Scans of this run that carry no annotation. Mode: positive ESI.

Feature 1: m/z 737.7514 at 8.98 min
mz | Int.
737.748 | 999
708.696 | 346
88.113 | 283
632.632 | 223
650.643 | 92
264.268 | 56
579.539 | 19
614.625 | 17
720.589 | 14
708.614 | 12
282.280 | 10
720.521 | 8
702.574 | 8

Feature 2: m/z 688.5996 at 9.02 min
mz | Int.
656.650 | 999
688.599 | 866
369.351 | 113
439.375 | 72
656.582 | 65
565.556 | 30
503.308 | 26
671.497 | 24
495.437 | 24
656.474 | 21
383.319 | 20
503.344 | 20

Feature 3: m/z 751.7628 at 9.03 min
mz | Int.
710.385 | 999
711.381 | 401
688.600 | 372
751.764 | 277
688.524 | 162
656.650 | 110
102.128 | 82
709.380 | 55
88.114 | 52
369.349 | 41
688.464 | 20

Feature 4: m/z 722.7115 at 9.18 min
mz | Int.
686.642 | 999
684.610 | 177
722.717 | 129
467.410 | 104
686.463 | 58
469.416 | 40
369.352 | 37
439.380 | 33
495.441 | 27
478.393 | 26
529.463 | 22
59.062 | 22

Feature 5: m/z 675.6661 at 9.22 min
mz | Int.
640.629 | 999
360.353 | 880
675.665 | 250
658.639 | 33
616.175 | 21

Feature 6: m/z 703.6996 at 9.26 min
mz | Int.
703.698 | 999
640.628 | 314
369.351 | 135
671.573 | 69
184.072 | 10
303.232 | 9
367.333 | 7

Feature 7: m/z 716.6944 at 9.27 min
mz | Int.
711.567 | 999
716.692 | 662
703.695 | 441
59.062 | 382
640.620 | 75
343.226 | 72
711.714 | 31
369.354 | 22

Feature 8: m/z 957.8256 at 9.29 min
mz | Int.
957.822 | 999
575.502 | 554
864.767 | 553
829.729 | 552
573.487 | 453
549.488 | 247
577.516 | 193
864.648 | 132
847.737 | 127
551.508 | 116
603.529 | 86
59.062 | 59
745.739 | 57
591.503 | 52
261.220 | 52
864.598 | 47
547.473 | 40
864.553 | 39
747.624 | 37
640.615 | 36
864.676 | 36
680.628 | 35

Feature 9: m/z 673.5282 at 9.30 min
mz | Int.
640.628 | 999
360.352 | 153
638.618 | 146
358.340 | 25

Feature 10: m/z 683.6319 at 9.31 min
mz | Int.
639.624 | 999
683.632 | 681
359.346 | 159
370.356 | 47
674.661 | 45
369.352 | 32

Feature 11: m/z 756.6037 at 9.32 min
mz | Int.
756.611 | 999
696.593 | 846
369.353 | 223
355.253 | 175
373.263 | 72
683.632 | 34
184.074 | 33
415.309 | 24
337.241 | 22
311.222 | 19

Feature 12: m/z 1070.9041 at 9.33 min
mz | Int.
413.268 | 999
680.623 | 936
1070.898 | 866
855.746 | 291
890.780 | 181
573.489 | 110
601.520 | 93
599.506 | 72
575.505 | 62
577.519 | 62
873.747 | 33
414.271 | 29
756.606 | 26
837.735 | 24
681.626 | 23

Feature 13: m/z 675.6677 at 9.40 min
mz | Int.
640.629 | 999
360.353 | 205
675.666 | 100

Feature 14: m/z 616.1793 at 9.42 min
mz | Int.
616.178 | 999
478.390 | 390
557.167 | 151
478.368 | 122
573.496 | 115
573.381 | 51
261.129 | 34
358.775 | 30
573.435 | 25
412.309 | 11

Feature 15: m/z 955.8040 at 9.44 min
mz | Int.
933.823 | 999
955.808 | 693
897.752 | 569
933.633 | 72
933.706 | 64
59.063 | 31

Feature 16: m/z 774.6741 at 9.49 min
mz | Int.
774.672 | 999
88.113 | 190
184.074 | 160
756.544 | 64
756.725 | 35
518.500 | 25
264.265 | 25
520.524 | 16
371.102 | 11
582.774 | 10
520.508 | 10
500.477 | 9
756.571 | 8
463.203 | 6
183.108 | 6
369.348 | 5
59.061 | 5

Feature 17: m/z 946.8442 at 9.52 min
mz | Int.
601.519 | 999
883.774 | 604
946.841 | 597
603.534 | 411
918.812 | 395
901.780 | 99
918.726 | 53
865.766 | 39
599.505 | 33
911.798 | 32
619.518 | 22

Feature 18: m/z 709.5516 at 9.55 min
mz | Int.
709.553 | 999
685.551 | 860
369.350 | 268
685.619 | 265
317.208 | 207
663.563 | 124
341.208 | 119
413.264 | 108
685.207 | 95
663.445 | 76
295.231 | 73
685.433 | 59
685.465 | 59
370.357 | 55
277.239 | 45
663.626 | 39
650.623 | 38
607.393 | 37
440.390 | 32
685.674 | 30
576.418 | 29
551.334 | 28

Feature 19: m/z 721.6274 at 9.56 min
mz | Int.
712.571 | 999
721.626 | 719
709.543 | 703
712.641 | 557
439.375 | 400
495.438 | 277
685.548 | 161
467.412 | 160
551.498 | 150
59.062 | 129
411.347 | 112
580.529 | 73
341.216 | 72
344.232 | 61
663.560 | 59
579.532 | 55
413.266 | 46
709.652 | 40
343.225 | 39
523.472 | 35
709.621 | 30
397.378 | 30

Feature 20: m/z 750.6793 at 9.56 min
mz | Int.
721.620 | 999
712.573 | 563
709.552 | 499
721.472 | 379
88.112 | 312
721.499 | 272
712.634 | 263
580.536 | 242
685.550 | 198
467.402 | 160
495.440 | 140
551.504 | 132
712.663 | 129
411.354 | 114
439.379 | 72
451.221 | 67
369.355 | 56
523.474 | 56
722.165 | 53
721.326 | 52
695.635 | 52
712.607 | 46

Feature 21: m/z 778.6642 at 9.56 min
mz | Int.
750.556 | 999
743.624 | 886
778.658 | 731
761.628 | 713
750.680 | 632
721.622 | 383
491.335 | 329
721.475 | 272
709.542 | 172
271.047 | 157
712.582 | 148
617.180 | 134
721.506 | 124
507.333 | 118
239.060 | 109
712.630 | 92
495.289 | 77
479.300 | 76
712.656 | 74
255.053 | 74
715.666 | 62
709.594 | 61

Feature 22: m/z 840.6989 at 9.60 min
mz | Int.
840.704 | 999
575.502 | 808
834.719 | 272
834.594 | 230
599.503 | 203
817.609 | 190
543.441 | 139
812.605 | 64
823.691 | 54
184.074 | 45
603.530 | 42
597.497 | 37
760.578 | 32
760.606 | 26
561.447 | 26
601.517 | 25
545.453 | 25
817.713 | 23
775.531 | 22
337.277 | 20
537.445 | 18
834.665 | 18

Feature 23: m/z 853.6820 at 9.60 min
mz | Int.
840.699 | 999
853.694 | 394
575.502 | 310
599.501 | 304
543.438 | 152
834.716 | 125
817.617 | 108
823.680 | 97
834.596 | 93
812.600 | 47
597.486 | 34
337.273 | 34
184.073 | 29
834.751 | 29
812.645 | 25
59.063 | 24
603.540 | 23
519.447 | 22
545.463 | 20

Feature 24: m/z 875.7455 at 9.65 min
mz | Int.
810.600 | 999
875.739 | 332
184.073 | 181
786.608 | 82
788.618 | 64

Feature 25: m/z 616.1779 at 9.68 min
mz | Int.
616.177 | 999
557.166 | 161
492.404 | 109
475.295 | 41
363.172 | 32
498.146 | 30
307.110 | 18
492.318 | 18
419.236 | 17
251.047 | 10
149.023 | 9
614.236 | 6
599.440 | 6
102.128 | 6
233.175 | 6

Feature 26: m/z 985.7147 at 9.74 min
mz | Int.
985.707 | 999
963.726 | 470
980.751 | 141
655.490 | 85
291.230 | 45
677.475 | 37
603.531 | 36
981.276 | 24
920.820 | 21
347.258 | 17
885.795 | 15

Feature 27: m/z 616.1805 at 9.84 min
mz | Int.
429.374 | 999
616.179 | 892
165.090 | 286
369.351 | 166
557.174 | 165
163.112 | 72
191.110 | 69
429.315 | 65
429.234 | 54
205.121 | 45
233.158 | 41
219.141 | 37
177.138 | 36
187.111 | 31
247.239 | 28
429.951 | 28
137.097 | 26
247.165 | 21

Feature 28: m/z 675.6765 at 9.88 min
mz | Int.
658.649 | 999
616.180 | 679
338.342 | 381
640.631 | 359
675.681 | 233
360.348 | 139
321.315 | 91
303.306 | 36
177.163 | 22
282.280 | 21

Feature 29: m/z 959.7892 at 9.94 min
mz | Int.
959.785 | 999
915.689 | 787
892.737 | 504
915.779 | 338
873.695 | 153
571.479 | 128
59.062 | 124
892.798 | 95
880.733 | 89
875.715 | 78
578.522 | 72
577.520 | 56
625.522 | 53
892.680 | 37
915.584 | 32
857.739 | 28
956.729 | 26
602.520 | 26
601.539 | 26
547.464 | 25
604.533 | 23
901.691 | 22

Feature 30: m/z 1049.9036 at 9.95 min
mz | Int.
1049.899 | 999
973.726 | 702
184.072 | 235
1009.796 | 159
973.816 | 45
1009.693 | 38
1031.903 | 33
949.725 | 18
795.669 | 15
793.654 | 14

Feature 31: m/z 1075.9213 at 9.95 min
mz | Int.
1075.915 | 999
1049.894 | 581
184.073 | 253
973.726 | 158
1009.791 | 34
795.681 | 23
793.662 | 21
1049.715 | 20
1031.912 | 19
1057.911 | 16
1049.750 | 16
1057.941 | 12

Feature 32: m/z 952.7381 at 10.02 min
mz | Int.
952.737 | 999
928.736 | 801
599.505 | 146
623.504 | 70
928.823 | 66
920.773 | 56
903.744 | 27
911.717 | 19
648.628 | 18
911.745 | 18

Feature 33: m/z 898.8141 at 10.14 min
mz | Int.
601.511 | 999
600.508 | 877
881.753 | 709
599.502 | 357
603.526 | 145
602.524 | 135
598.492 | 99
863.739 | 56
575.499 | 41
895.896 | 33
832.739 | 30
576.506 | 27
627.527 | 27
597.487 | 27
577.512 | 25
263.236 | 22

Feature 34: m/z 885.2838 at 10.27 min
mz | Int.
885.291 | 999
563.504 | 440
564.506 | 426
580.830 | 420
808.586 | 399
867.836 | 384
581.836 | 268
612.886 | 225
808.741 | 210
868.746 | 168
866.834 | 160
613.892 | 109
576.504 | 102
626.522 | 89
264.268 | 87
535.474 | 83
575.504 | 81
549.486 | 75
586.491 | 69
537.489 | 68
612.507 | 66
585.493 | 66

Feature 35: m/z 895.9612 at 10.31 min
mz | Int.
877.726 | 999
893.700 | 144
551.503 | 123
623.500 | 66
549.488 | 50
893.849 | 41
834.752 | 41
575.503 | 40
893.764 | 26
879.743 | 25
597.497 | 25
599.504 | 22
621.478 | 21

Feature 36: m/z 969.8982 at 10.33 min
mz | Int.
88.113 | 999
89.116 | 127
956.768 | 104
956.858 | 71
942.836 | 59
927.738 | 39
903.751 | 34
966.746 | 33

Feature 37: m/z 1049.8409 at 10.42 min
mz | Int.
953.830 | 999
989.826 | 915
953.760 | 803
929.712 | 514
1049.840 | 180
904.745 | 138
989.440 | 134
989.720 | 108
990.432 | 99
936.803 | 94
989.981 | 82
184.073 | 75
575.505 | 52
930.722 | 51
990.837 | 50
990.402 | 47
603.524 | 47
929.765 | 46
652.544 | 45
972.816 | 44
930.762 | 43
654.545 | 42

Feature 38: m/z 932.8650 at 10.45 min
mz | Int.
929.757 | 999
932.858 | 242
102.128 | 66

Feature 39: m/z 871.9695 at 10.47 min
mz | Int.
369.352 | 999
688.602 | 177
367.336 | 170
255.212 | 38
575.501 | 34
161.131 | 34
259.249 | 25
147.117 | 24
368.175 | 23
784.576 | 23

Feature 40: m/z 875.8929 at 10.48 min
mz | Int.
602.520 | 999
576.504 | 911
578.519 | 764
575.501 | 663
601.517 | 615
577.516 | 590
858.762 | 310
604.536 | 233
603.535 | 116
872.985 | 55
840.752 | 49
263.237 | 49
265.252 | 27
313.274 | 25
339.289 | 24
264.240 | 23

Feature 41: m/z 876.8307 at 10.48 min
mz | Int.
577.512 | 999
576.507 | 904
602.523 | 844
603.527 | 830
578.522 | 753
579.526 | 630
575.503 | 293
601.519 | 236
859.768 | 195
604.537 | 95
605.541 | 94
873.984 | 35
841.754 | 29
263.236 | 27
265.251 | 21
264.240 | 21

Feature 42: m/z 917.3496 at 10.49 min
mz | Int.
917.345 | 999
612.885 | 988
613.892 | 646
611.881 | 104
614.897 | 66
879.741 | 57

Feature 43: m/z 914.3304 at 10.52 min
mz | Int.
914.331 | 999
601.518 | 415
603.534 | 329
610.874 | 306
609.868 | 249
611.881 | 227
612.887 | 121
599.503 | 90
627.530 | 67
577.518 | 58
613.893 | 43
883.777 | 35
575.503 | 25
608.861 | 24
265.253 | 15
900.801 | 14
339.289 | 14
592.538 | 14
896.873 | 13
629.548 | 11
615.533 | 10
263.237 | 10

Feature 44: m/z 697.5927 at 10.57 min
mz | Int.
369.353 | 999
697.584 | 671
664.606 | 140
161.133 | 39
259.244 | 32
243.213 | 31
147.116 | 28
287.275 | 26
175.148 | 23
215.181 | 21
273.258 | 20

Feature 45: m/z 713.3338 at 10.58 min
mz | Int.
381.351 | 999
702.619 | 247
697.577 | 123
369.353 | 75
297.257 | 46
257.228 | 43
283.245 | 39
383.363 | 32
147.118 | 29
161.134 | 27
685.585 | 25
311.276 | 24
215.177 | 22
255.214 | 20

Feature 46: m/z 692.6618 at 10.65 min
mz | Int.
370.357 | 999
371.361 | 652
369.354 | 450
161.132 | 26
147.117 | 23
675.600 | 22

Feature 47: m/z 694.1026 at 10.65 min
mz | Int.
370.357 | 999
371.359 | 801
369.352 | 373
372.363 | 144
579.537 | 69
147.117 | 52
161.132 | 43
244.215 | 38
162.135 | 35
148.121 | 34
259.241 | 31
175.149 | 31
243.212 | 30
288.280 | 29
176.151 | 25
260.245 | 25
287.274 | 25
216.182 | 25
258.231 | 24
190.167 | 21
135.116 | 21
230.197 | 20

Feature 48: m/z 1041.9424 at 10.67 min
mz | Int.
1041.938 | 999
369.352 | 477
920.865 | 327
577.519 | 243
603.538 | 145
920.779 | 97
673.593 | 85
671.583 | 31
161.131 | 19
147.117 | 15
860.772 | 14
575.500 | 13
259.244 | 13
1038.632 | 12
578.527 | 11
883.770 | 11
243.207 | 10
135.118 | 10

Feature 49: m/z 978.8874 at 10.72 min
mz | Int.
679.567 | 999
603.535 | 998
631.567 | 988
961.823 | 783
657.582 | 270
651.535 | 224
655.566 | 160
339.290 | 139
341.283 | 110
653.550 | 92
681.582 | 92
629.550 | 89
960.808 | 86
677.550 | 68
627.535 | 64
943.815 | 64
975.713 | 63
313.253 | 55
323.274 | 51

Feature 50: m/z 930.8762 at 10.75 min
mz | Int.
603.535 | 999
631.561 | 832
630.557 | 609
605.546 | 533
633.575 | 518
601.518 | 460
913.817 | 449
632.573 | 388
902.819 | 381
629.551 | 322
604.540 | 294
602.524 | 249
577.518 | 182
657.575 | 181
578.525 | 152
579.525 | 149
656.571 | 123
600.508 | 113
895.807 | 62
628.542 | 56
607.557 | 51
575.504 | 50

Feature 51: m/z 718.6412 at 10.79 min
mz | Int.
397.383 | 999
383.368 | 487
718.647 | 334
370.355 | 265
371.359 | 151
369.351 | 122
704.634 | 98
161.132 | 41
147.116 | 35
243.211 | 28
175.148 | 22

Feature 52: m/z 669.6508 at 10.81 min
mz | Int.
371.358 | 999
370.355 | 846
372.362 | 457
369.351 | 220
147.116 | 36
161.133 | 33
148.119 | 32
162.135 | 24
135.116 | 23
136.120 | 23

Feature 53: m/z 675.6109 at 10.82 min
mz | Int.
675.606 | 999
371.359 | 931
370.354 | 714
669.627 | 481
372.360 | 408
369.351 | 263
305.247 | 206
616.177 | 147
387.323 | 70
245.221 | 43
640.616 | 43
399.323 | 38
147.115 | 36
287.275 | 33
261.253 | 32
161.132 | 27
203.178 | 26
175.150 | 24
247.247 | 24
163.147 | 23
259.240 | 23
274.259 | 22

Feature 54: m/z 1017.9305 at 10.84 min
mz | Int.
954.848 | 999
1017.937 | 791
369.351 | 418
655.565 | 321
631.565 | 316
937.823 | 172
627.534 | 125
605.550 | 118
603.537 | 107
633.578 | 105
653.550 | 103
681.581 | 100
577.517 | 96
629.550 | 72
657.585 | 35
919.810 | 31
339.289 | 31
367.322 | 25
625.524 | 22
599.504 | 21
935.802 | 21

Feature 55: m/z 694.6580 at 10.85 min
mz | Int.
370.357 | 999
371.359 | 619
369.353 | 418
579.535 | 146
147.117 | 28
161.132 | 26

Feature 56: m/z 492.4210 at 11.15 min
mz | Int.
102.128 | 999
413.267 | 200
391.282 | 51
149.025 | 39
475.296 | 29
383.373 | 26
60.083 | 20

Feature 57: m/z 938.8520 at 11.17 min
mz | Int.
932.868 | 999
593.588 | 535
633.580 | 265
635.597 | 256
659.595 | 235
603.536 | 169
665.583 | 131
575.500 | 127
631.567 | 94
623.500 | 89
921.827 | 74
935.875 | 71
577.522 | 63
934.840 | 51
937.276 | 49
605.550 | 46
293.229 | 43
597.488 | 43
637.567 | 40
641.584 | 38
681.580 | 29
625.528 | 27

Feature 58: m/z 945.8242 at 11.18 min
mz | Int.
938.825 | 999
937.823 | 405
945.825 | 302
593.591 | 125
932.868 | 62
665.590 | 29
623.508 | 27
625.521 | 25

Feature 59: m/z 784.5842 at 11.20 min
mz | Int.
782.568 | 999
784.581 | 675
184.072 | 262
383.365 | 26

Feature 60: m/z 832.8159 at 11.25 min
mz | Int.
786.600 | 999
832.810 | 784
535.544 | 428
559.544 | 385
184.072 | 229
369.350 | 135
746.682 | 75
561.558 | 62
533.528 | 50

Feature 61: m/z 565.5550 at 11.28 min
mz | Int.
565.556 | 999
429.374 | 577
165.091 | 122
429.254 | 63
191.106 | 54
71.086 | 44
219.138 | 36
149.098 | 35
57.072 | 31
163.111 | 29
247.169 | 26
229.163 | 25
177.093 | 24
345.267 | 23
191.122 | 17
189.127 | 17
401.352 | 16
174.141 | 16
57.082 | 15
57.036 | 15
128.064 | 14

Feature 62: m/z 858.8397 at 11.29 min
mz | Int.
810.601 | 999
858.828 | 891
561.560 | 427
559.545 | 320
184.073 | 157
591.571 | 153
841.799 | 65
565.554 | 59
585.562 | 56
587.577 | 33
738.574 | 24
810.541 | 21
369.354 | 21

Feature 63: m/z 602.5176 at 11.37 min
mz | Int.
602.521 | 999
88.112 | 541
600.634 | 78
212.116 | 78
483.367 | 53
385.336 | 31

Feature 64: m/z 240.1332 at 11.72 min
mz | Int.
127.087 | 999
240.134 | 925
85.040 | 332
149.024 | 161
198.084 | 147
198.989 | 112
223.120 | 69
153.100 | 65
177.056 | 61
198.123 | 53
127.039 | 42
199.001 | 41
88.113 | 39
180.090 | 34
164.079 | 21
156.976 | 21

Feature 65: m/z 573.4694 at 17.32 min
mz | Int.
573.466 | 999
59.062 | 309
538.493 | 70
513.210 | 45
415.270 | 41
413.272 | 37
571.577 | 32
443.883 | 28
300.968 | 23
522.291 | 23
513.187 | 23
490.268 | 22
471.195 | 22
471.228 | 22
183.189 | 20
384.319 | 20
471.175 | 14
469.118 | 14
183.073 | 9
513.056 | 8
486.980 | 7

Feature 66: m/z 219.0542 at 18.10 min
mz | Int.
98.975 | 999
177.042 | 448
116.986 | 430
195.017 | 427
195.053 | 401
134.996 | 342
177.007 | 183
56.966 | 109
71.954 | 87
153.006 | 87
159.033 | 56
54.988 | 36
203.143 | 33
158.996 | 27

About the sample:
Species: Mus musculus
Preparation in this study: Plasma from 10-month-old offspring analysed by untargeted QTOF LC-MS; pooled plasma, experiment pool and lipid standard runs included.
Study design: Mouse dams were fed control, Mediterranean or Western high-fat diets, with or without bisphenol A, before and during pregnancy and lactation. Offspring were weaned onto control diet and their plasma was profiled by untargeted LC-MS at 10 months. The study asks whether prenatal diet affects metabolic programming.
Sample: time: 10 months; treatment: maternal Mediterranean high-fat diet, no BPA; material: plasma
Study: Metabolomics Workbench ST000670 - GNPS - Exposure to high fat diets and bisphenol
Accession: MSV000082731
